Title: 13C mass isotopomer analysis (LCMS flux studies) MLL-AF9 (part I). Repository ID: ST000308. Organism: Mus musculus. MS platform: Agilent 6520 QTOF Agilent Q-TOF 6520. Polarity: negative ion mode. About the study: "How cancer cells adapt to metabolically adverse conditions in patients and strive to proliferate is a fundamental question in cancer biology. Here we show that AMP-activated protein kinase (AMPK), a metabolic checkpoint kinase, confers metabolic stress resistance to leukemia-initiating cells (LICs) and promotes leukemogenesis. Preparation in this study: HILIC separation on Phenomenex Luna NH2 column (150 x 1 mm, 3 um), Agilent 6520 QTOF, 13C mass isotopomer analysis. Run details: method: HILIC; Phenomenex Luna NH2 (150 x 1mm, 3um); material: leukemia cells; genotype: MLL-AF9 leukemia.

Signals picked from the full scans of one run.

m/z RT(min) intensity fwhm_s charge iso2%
854.521 30.70 1.3e3 51 - -
852.517 30.75 1.5e3 42 - -
674.501 30.79 2.4e3 93 - -
586.504 30.79 1.6e3 16 - -
407.155 30.80 1.9e3 150 - -
359.116 30.84 2.0e3 123 - -
703.507 30.84 1.2e3 73 - -
392.289 30.85 1.4e3 57 - -
777.562 30.85 1.3e3 66 - -
657.568 30.87 1.3e3 32 - -
572.480 30.90 1.6e3 112 - -
814.563 30.94 3.3e3 85 - -
359.119 30.95 1.8e3 8 - -
271.150 30.95 1.4e3 8 - -
256.234 30.97 1.2e3 63 - -
467.149 30.97 1.2e3 8 - -
389.304 30.99 1.4e3 6 - -
293.176 30.99 1.4e3 35 - -
793.576 30.99 1.2e3 15 - -
561.319 31.00 2.0e3 94 - -
359.114 31.04 1.8e3 9 - -
330.081 31.04 1.2e3 57 - -
868.603 31.07 1.9e3 113 - -
176.044 31.10 1.7e3 156 - -
702.516 31.10 1.4e3 32 - -
279.231 31.12 1.2e3 70 - -
466.148 31.14 2.3e3 7 - -
854.515 31.14 1.2e3 17 - -
542.469 31.15 1.8e3 84 1 59
329.089 31.17 1.2e3 14 - -
756.474 31.19 1.8e3 56 - -
876.619 31.20 1.3e3 47 - -
752.535 31.22 2.4e3 84 1 -
227.200 31.22 1.6e3 92 - -
526.320 31.24 1.9e3 42 - -
423.094 31.24 1.4e3 13 - -
572.480 31.25 1.5e3 125 - -
764.576 31.25 1.5e3 13 - -
249.971 31.25 1.2e3 7 - -
463.324 31.27 2.1e3 44 - -
